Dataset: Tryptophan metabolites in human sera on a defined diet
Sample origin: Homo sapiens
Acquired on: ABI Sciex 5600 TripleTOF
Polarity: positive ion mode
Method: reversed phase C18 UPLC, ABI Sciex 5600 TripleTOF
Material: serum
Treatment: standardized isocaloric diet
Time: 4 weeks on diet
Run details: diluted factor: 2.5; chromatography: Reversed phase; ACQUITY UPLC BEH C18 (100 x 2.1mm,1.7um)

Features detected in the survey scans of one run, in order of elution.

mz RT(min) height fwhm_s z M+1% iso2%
146.947 0.19 6.2e1 32 - - -
125.119 0.19 4.3e1 9 - - -
384.348 0.23 2.2e2 16 - - -
466.498 0.23 4.9e1 14 - - -
183.133 0.27 6.1e1 18 - - -
142.099 0.27 5.1e1 25 - - -
154.981 0.27 4.5e1 34 - - -
355.113 0.31 1.2e2 14 - - -
234.117 0.31 9.9e1 30 - - -
137.145 0.31 9.2e1 14 - - -
132.977 0.31 8.0e1 9 - - -
90.516 0.31 6.9e1 14 - - -
185.946 0.31 6.3e1 32 - - -
256.292 0.31 5.8e1 25 - - -
161.112 0.31 5.6e1 12 - - -
213.147 0.31 5.3e1 21 - - -
97.037 0.31 4.4e1 25 - - -
80.030 0.31 3.4e1 14 - - -
144.973 0.31 3.3e1 14 - - -
128.075 0.35 1.0e2 14 - - -
117.969 0.35 6.1e1 30 - - -
84.087 0.35 3.1e1 16 - - -
160.113 0.35 2.8e1 18 - - -
69.998 0.42 6.1e1 30 - - -
179.125 0.42 4.9e1 23 - - -
55.057 0.42 3.3e1 18 - - -
220.135 0.46 3.6e2 14 - - -
190.952 0.46 3.1e2 18 - - -
171.096 0.46 2.4e2 14 - - -
188.110 0.46 1.9e2 18 - - -
355.109 0.46 1.9e2 16 - - -
297.293 0.46 1.8e2 28 - - -
121.039 0.46 1.6e2 11 - - -
278.252 0.46 1.5e2 37 - - -
243.910 0.46 1.5e2 23 - - -
211.165 0.46 1.4e2 11 - - -
163.091 0.46 1.4e2 16 - - -
122.975 0.46 1.4e2 21 - - -
199.126 0.46 1.3e2 11 - - -
154.099 0.46 1.3e2 11 - - -
